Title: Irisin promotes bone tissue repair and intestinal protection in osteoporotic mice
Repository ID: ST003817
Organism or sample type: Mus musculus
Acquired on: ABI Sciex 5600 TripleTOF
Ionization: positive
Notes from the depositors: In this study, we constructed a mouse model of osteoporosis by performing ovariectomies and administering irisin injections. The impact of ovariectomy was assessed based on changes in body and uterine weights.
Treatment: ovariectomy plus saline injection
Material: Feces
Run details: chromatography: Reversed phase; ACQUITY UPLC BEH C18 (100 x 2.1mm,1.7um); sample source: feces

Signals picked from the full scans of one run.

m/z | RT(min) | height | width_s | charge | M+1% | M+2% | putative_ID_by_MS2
142.1591 | 9.46 | 5.7e7 | 6 | - | - | - | C9H20N+
98.0969 | 9.49 | 4.3e7 | 12 | - | - | - |
112.0181 | 9.50 | 1.2e7 | 16 | - | - | - |
100.1124 | 9.52 | 2.3e8 | 6 | - | - | - | C6H14N+
128.1435 | 9.56 | 7.9e7 | 62 | - | - | - | C8H18N+
153.1387 | 9.56 | 3.1e7 | 39 | - | - | - | C9H17N2+
84.0813 | 9.57 | 3.4e7 | 11 | - | - | - |
328.3211 | 9.58 | 7.8e7 | 7 | 1 | 22 | 2 |
111.0205 | 9.63 | 3.4e7 | 51 | - | - | - |
112.0182 | 9.64 | 1.4e7 | 37 | - | - | - |
98.0969 | 9.68 | 4.9e7 | 3 | - | - | - |
427.3574 | 9.68 | 3.3e7 | 11 | 1 | 28 | 4 | C29H47O2+
409.3466 | 9.68 | 8.1e6 | 8 | 1 | 34 | - | C29H45O+
100.1124 | 9.71 | 2.8e8 | 6 | - | - | - | C6H14N+
98.0969 | 9.71 | 5.1e7 | 2 | - | - | - |
128.1434 | 9.75 | 9.3e7 | 11 | 1 | 0 | - | C8H18N+
142.1591 | 9.75 | 7.4e7 | 17 | - | - | - | C9H20N+
153.1387 | 9.75 | 3.6e7 | 11 | - | - | - | C9H17N2+
84.0814 | 9.78 | 4.1e7 | 4 | - | - | - |
153.1387 | 9.79 | 4.0e7 | 4 | - | - | - | C9H17N2+
128.1434 | 9.84 | 1.0e8 | 6 | - | - | - | C8H18N+
142.1591 | 9.84 | 8.2e7 | 8 | - | - | - | C9H20N+
100.1124 | 9.89 | 3.2e8 | 14 | - | - | - | C6H14N+
124.0871 | 9.89 | 2.1e7 | 3 | - | - | - | C6H10N3+
128.1435 | 9.90 | 1.1e8 | 3 | - | - | - | C8H18N+
153.1387 | 9.96 | 4.3e7 | 9 | - | - | - | C9H17N2+
100.1124 | 10.04 | 3.6e8 | 3 | - | - | - | C6H14N+
84.0813 | 10.04 | 5.0e7 | 6 | - | - | - |
153.1387 | 10.06 | 5.0e7 | 6 | - | - | - | C9H17N2+
124.0871 | 10.08 | 2.9e7 | 3 | - | - | - |
284.2950 | 10.08 | 8.8e6 | 8 | 1 | 19 | - |
142.1591 | 10.11 | 1.0e8 | 11 | - | - | - | C9H20N+
100.1124 | 10.12 | 3.9e8 | 6 | - | - | - | C6H14N+
142.1591 | 10.16 | 1.1e8 | 3 | - | - | - | C9H20N+
84.0450 | 10.16 | 2.0e7 | 45 | - | - | - |
124.0871 | 10.19 | 1.5e7 | 3 | - | - | - | C6H10N3+
100.1124 | 10.20 | 4.1e8 | 6 | - | - | - | C6H14N+
84.0813 | 10.20 | 5.7e7 | 12 | - | - | - |
102.0917 | 10.20 | 7.4e6 | 92 | - | - | - |
128.1434 | 10.23 | 1.5e8 | 20 | - | - | - | C8H18N+
140.1434 | 10.23 | 1.3e7 | 44 | - | - | - | C9H18N+
142.1592 | 10.24 | 1.2e8 | 10 | - | - | - | C9H20N+
153.1387 | 10.24 | 5.7e7 | 10 | - | - | - | C9H17N2+
256.2638 | 10.26 | 1.2e7 | 13 | 1 | 18 | - |
124.0872 | 10.31 | 6.7e7 | 3 | 1 | 6 | - | C6H10N3+
153.1388 | 10.36 | 6.1e7 | 7 | - | - | - | C9H17N2+
100.1125 | 10.39 | 4.2e8 | 11 | - | - | - | C6H14N+
128.1435 | 10.39 | 1.6e8 | 12 | - | - | - | C8H18N+
142.1592 | 10.39 | 1.3e8 | 6 | - | - | - | C9H20N+
98.0970 | 10.39 | 9.7e7 | 4 | - | - | - |
99.0923 | 10.39 | 4.2e7 | 9 | - | - | - |
139.1231 | 10.39 | 1.0e7 | 90 | - | - | - | C8H15N2+
124.0871 | 10.43 | 8.6e7 | 2 | 1 | 6 | - | C6H10N3+
84.0814 | 10.45 | 6.5e7 | 22 | - | - | - |
98.0970 | 10.46 | 1.0e8 | 9 | 1 | 6 | 1 |
128.1435 | 10.47 | 1.7e8 | 6 | - | - | - | C8H18N+
153.1387 | 10.47 | 6.2e7 | 6 | - | - | - | C9H17N2+
124.0871 | 10.51 | 5.6e7 | 4 | 1 | 6 | - | C6H10N3+
142.1592 | 10.52 | 1.2e8 | 6 | - | - | - | C9H20N+
100.1125 | 10.55 | 4.4e8 | 11 | - | - | - | C6H14N+
128.1435 | 10.58 | 1.7e8 | 14 | - | - | - | C8H18N+
142.1591 | 10.58 | 1.2e8 | 4 | - | - | - | C9H20N+
153.1387 | 10.58 | 6.0e7 | 5 | 1 | 10 | - | C9H17N2+
140.1436 | 10.58 | 1.5e7 | 23 | - | - | - | C9H18N+
84.0814 | 10.59 | 5.8e7 | 4 | - | - | - |
124.0871 | 10.61 | 9.1e7 | 3 | - | - | - | C6H10N3+
98.0970 | 10.68 | 1.0e8 | 7 | - | - | - |
142.1592 | 10.70 | 1.3e8 | 7 | - | - | - | C9H20N+
100.1125 | 10.74 | 4.4e8 | 7 | - | - | - | C6H14N+
84.0814 | 10.77 | 5.7e7 | 4 | - | - | - |
98.0970 | 10.80 | 1.1e8 | 4 | - | - | - |
153.1388 | 10.80 | 6.0e7 | 26 | - | - | - | C9H17N2+
124.0872 | 10.84 | 9.0e7 | 3 | 1 | 6 | - |
84.0815 | 10.85 | 5.1e7 | 3 | - | - | - |
100.1125 | 10.86 | 4.5e8 | 6 | - | - | - | C6H14N+
142.1592 | 10.87 | 1.4e8 | 11 | - | - | - | C9H20N+
84.0814 | 10.87 | 6.5e7 | 4 | - | - | - |
86.0970 | 10.87 | 1.0e7 | 81 | - | - | - |
98.0970 | 10.90 | 1.0e8 | 5 | 1 | 0 | - |
99.0924 | 10.93 | 3.3e7 | 5 | - | - | - |
98.0970 | 10.96 | 9.4e7 | 2 | - | - | - |
142.1592 | 10.99 | 1.4e8 | 7 | - | - | - | C9H20N+
98.0970 | 10.99 | 1.1e8 | 7 | - | - | - |
86.0970 | 10.99 | 1.0e7 | 11 | - | - | - |
124.0872 | 11.02 | 1.2e8 | 6 | 1 | 6 | - | C6H10N3+
113.0713 | 11.02 | 8.7e6 | 3 | - | - | - |
83.0611 | 11.02 | 8.4e6 | 3 | - | - | - |
98.0970 | 11.03 | 1.0e8 | 3 | - | - | - |
100.1125 | 11.04 | 4.8e8 | 6 | - | - | - | C6H14N+
128.1435 | 11.04 | 1.9e8 | 16 | - | - | - | C8H18N+
84.0814 | 11.04 | 6.7e7 | 6 | - | - | - |
84.0814 | 11.10 | 7.4e7 | 4 | 1 | 5 | - |
124.0872 | 11.12 | 1.1e8 | 3 | 1 | 6 | - | C6H10N3+
128.1435 | 11.17 | 2.0e8 | 9 | - | - | - | C8H18N+
98.0970 | 11.17 | 1.2e8 | 10 | - | - | - |
102.1281 | 11.17 | 1.3e7 | 78 | - | - | - |
99.1005 | 11.22 | 7.4e6 | 3 | - | - | - |
128.1435 | 11.24 | 1.9e8 | 3 | - | - | - | C8H18N+
124.0872 | 11.26 | 8.3e7 | 6 | 1 | 6 | - |
100.1125 | 11.29 | 5.4e8 | 13 | - | - | - | C6H14N+
128.1435 | 11.30 | 2.1e8 | 49 | - | - | - | C8H18N+
142.1592 | 11.30 | 1.6e8 | 11 | 1 | 10 | - | C9H20N+
98.0970 | 11.30 | 1.3e8 | 11 | - | - | - |
84.0814 | 11.30 | 7.7e7 | 15 | 1 | 6 | - |
99.0923 | 11.30 | 4.1e7 | 76 | - | - | - |
112.1124 | 11.30 | 2.3e7 | 92 | - | - | - | C7H14N+
126.1280 | 11.30 | 1.6e7 | 88 | - | - | - | C8H16N+
86.0970 | 11.30 | 1.1e7 | 18 | - | - | - |
139.1231 | 11.30 | 9.2e6 | 34 | - | - | - | C8H15N2+
100.1125 | 11.34 | 4.6e8 | 3 | - | - | - | C6H14N+
338.3421 | 11.34 | 1.6e7 | 10 | 1 | 26 | 3 |
556.5305 | 11.34 | 7.5e6 | 32 | 1 | 42 | - | C34H69NO4 [M+H]+
124.0872 | 11.37 | 1.2e8 | 6 | 1 | 6 | - |
99.0811 | 11.37 | 8.7e6 | 6 | - | - | - |
83.0610 | 11.37 | 7.6e6 | 5 | 1 | 4 | - |
100.1125 | 11.40 | 5.4e8 | 11 | - | - | - | C6H14N+
153.1388 | 11.41 | 5.7e7 | 62 | - | - | - | C9H17N2+
84.0815 | 11.46 | 5.8e7 | 3 | - | - | - |
124.0872 | 11.48 | 1.6e8 | 6 | 1 | 6 | - | C6H10N3+
83.0610 | 11.48 | 7.8e6 | 6 | - | - | - |
126.1279 | 11.50 | 1.5e7 | 3 | - | - | - | C8H16N+
99.1005 | 11.50 | 7.5e6 | 3 | - | - | - |
99.1003 | 11.53 | 8.2e6 | 6 | 1 | 6 | - |
100.1125 | 11.58 | 5.4e8 | 11 | - | - | - | C6H14N+
140.1436 | 11.58 | 1.7e7 | 64 | - | - | - | C9H18N+
126.1280 | 11.58 | 1.5e7 | 5 | - | - | - | C8H16N+
86.0970 | 11.58 | 1.2e7 | 30 | - | - | - |
102.1281 | 11.63 | 1.4e7 | 37 | - | - | - |
142.1592 | 11.64 | 1.6e8 | 9 | - | - | - | C9H20N+
126.1280 | 11.64 | 1.7e7 | 26 | - | - | - | C8H16N+
84.0814 | 11.65 | 7.2e7 | 4 | - | - | - |
124.0872 | 11.70 | 1.0e8 | 4 | 1 | 6 | - | C6H10N3+
141.1388 | 11.72 | 1.1e7 | 179 | - | - | - | C8H17N2+
100.1125 | 11.73 | 5.3e8 | 9 | - | - | - | C6H14N+
142.1592 | 11.73 | 1.6e8 | 11 | - | - | - | C9H20N+
84.0814 | 11.73 | 7.6e7 | 7 | 1 | 0 | - |
112.1124 | 11.73 | 2.3e7 | 38 | - | - | - | C7H14N+
429.3732 | 11.74 | 2.0e7 | 26 | - | - | - | C29H49O2+
129.1469 | 11.74 | 1.8e7 | 169 | - | - | - |
140.1436 | 11.74 | 1.7e7 | 7 | - | - | - | C9H18N+
430.3792 | 11.77 | 1.2e7 | 18 | 1 | 28 | 5 |
124.0872 | 11.78 | 7.6e7 | 2 | 1 | 6 | - |
139.1231 | 11.80 | 9.4e6 | 53 | - | - | - | C8H15N2+
84.0814 | 11.84 | 7.6e7 | 6 | - | - | - |
140.1436 | 11.85 | 2.0e7 | 52 | - | - | - | C9H18N+
124.0872 | 11.86 | 7.6e7 | 2 | 1 | 6 | - |
100.1125 | 11.90 | 5.3e8 | 9 | - | - | - | C6H14N+
142.1592 | 11.91 | 1.5e8 | 7 | - | - | - | C9H20N+
84.0814 | 11.91 | 7.4e7 | 6 | - | - | - |
124.0872 | 11.95 | 1.0e8 | 3 | 1 | 6 | - |
369.3520 | 11.95 | 9.8e6 | 39 | - | - | - |
84.0814 | 11.97 | 6.5e7 | 3 | - | - | - |
102.1281 | 11.99 | 1.2e7 | 13 | - | - | - |
100.1125 | 12.04 | 4.9e8 | 8 | - | - | - | C6H14N+
84.0814 | 12.16 | 7.9e7 | 3 | - | - | - |
153.1388 | 12.16 | 5.4e7 | 6 | - | - | - | C9H17N2+
665.5330 | 12.16 | 8.5e6 | 37 | 1 | 37 | - |
112.1124 | 12.17 | 2.2e7 | 20 | 1 | 8 | - | C7H14N+
100.1125 | 12.19 | 5.3e8 | 6 | - | - | - | C6H14N+
128.1435 | 12.19 | 2.0e8 | 16 | - | - | - | C8H18N+
142.1592 | 12.19 | 1.5e8 | 6 | - | - | - | C9H20N+
98.0970 | 12.19 | 1.2e8 | 13 | - | - | - |
102.1281 | 12.19 | 1.4e7 | 27 | - | - | - |
84.0814 | 12.20 | 7.9e7 | 7 | - | - | - |
86.0970 | 12.22 | 1.1e7 | 20 | - | - | - |
124.0872 | 12.25 | 1.3e8 | 5 | 1 | 6 | - |
142.1592 | 12.31 | 1.5e8 | 4 | - | - | - | C9H20N+
100.1125 | 12.34 | 5.3e8 | 13 | - | - | - | C6H14N+
98.0970 | 12.34 | 1.2e8 | 13 | - | - | - |
153.1388 | 12.34 | 5.4e7 | 15 | - | - | - | C9H17N2+
99.0923 | 12.34 | 4.0e7 | 4 | 1 | 2 | - |
124.0872 | 12.38 | 5.6e7 | 3 | - | - | - | C6H10N3+
126.1280 | 12.40 | 1.5e7 | 39 | - | - | - | C8H16N+
99.1003 | 12.40 | 7.5e6 | 12 | 1 | 5 | - |
98.0970 | 12.44 | 1.2e8 | 4 | - | - | - |
128.1435 | 12.48 | 2.1e8 | 14 | - | - | - | C8H18N+
142.1592 | 12.48 | 1.5e8 | 6 | - | - | - | C9H20N+
99.1003 | 12.48 | 8.3e6 | 13 | - | - | - |
84.0814 | 12.49 | 8.0e7 | 14 | 1 | 5 | - |
99.0923 | 12.52 | 4.1e7 | 11 | - | - | - |
86.0970 | 12.52 | 1.1e7 | 3 | - | - | - |
124.0872 | 12.56 | 1.0e8 | 4 | - | - | - | C6H10N3+
100.1125 | 12.59 | 5.9e8 | 8 | 1 | 7 | - | C6H14N+
153.1388 | 12.59 | 5.0e7 | 8 | - | - | - | C9H17N2+
142.1592 | 12.60 | 1.6e8 | 9 | 1 | 9 | - | C9H20N+
98.0970 | 12.60 | 1.4e8 | 11 | 1 | 6 | - |
84.0814 | 12.60 | 8.0e7 | 6 | 1 | 5 | - |
114.1280 | 12.60 | 4.1e7 | 168 | - | - | - | C7H16N+
112.1124 | 12.60 | 2.3e7 | 22 | - | - | - | C7H14N+
102.1281 | 12.60 | 1.6e7 | 7 | - | - | - |
130.1592 | 12.60 | 1.3e7 | 169 | 1 | 9 | - |
124.0872 | 12.62 | 1.3e8 | 3 | 1 | 7 | - |
83.0610 | 12.62 | 8.8e6 | 2 | 1 | 4 | - |
98.0971 | 12.64 | 1.2e8 | 3 | - | - | - |
84.0815 | 12.64 | 6.2e7 | 3 | - | - | - |
143.1626 | 12.64 | 1.4e7 | 3 | - | - | - |
100.1125 | 12.66 | 6.1e8 | 3 | - | - | - | C6H14N+
162.0763 | 12.66 | 1.9e7 | 6 | 1 | 6 | - | C6H12NO4+
86.0970 | 12.66 | 1.3e7 | 9 | - | - | - |
184.9860 | 12.67 | 3.9e8 | 2 | - | - | - |
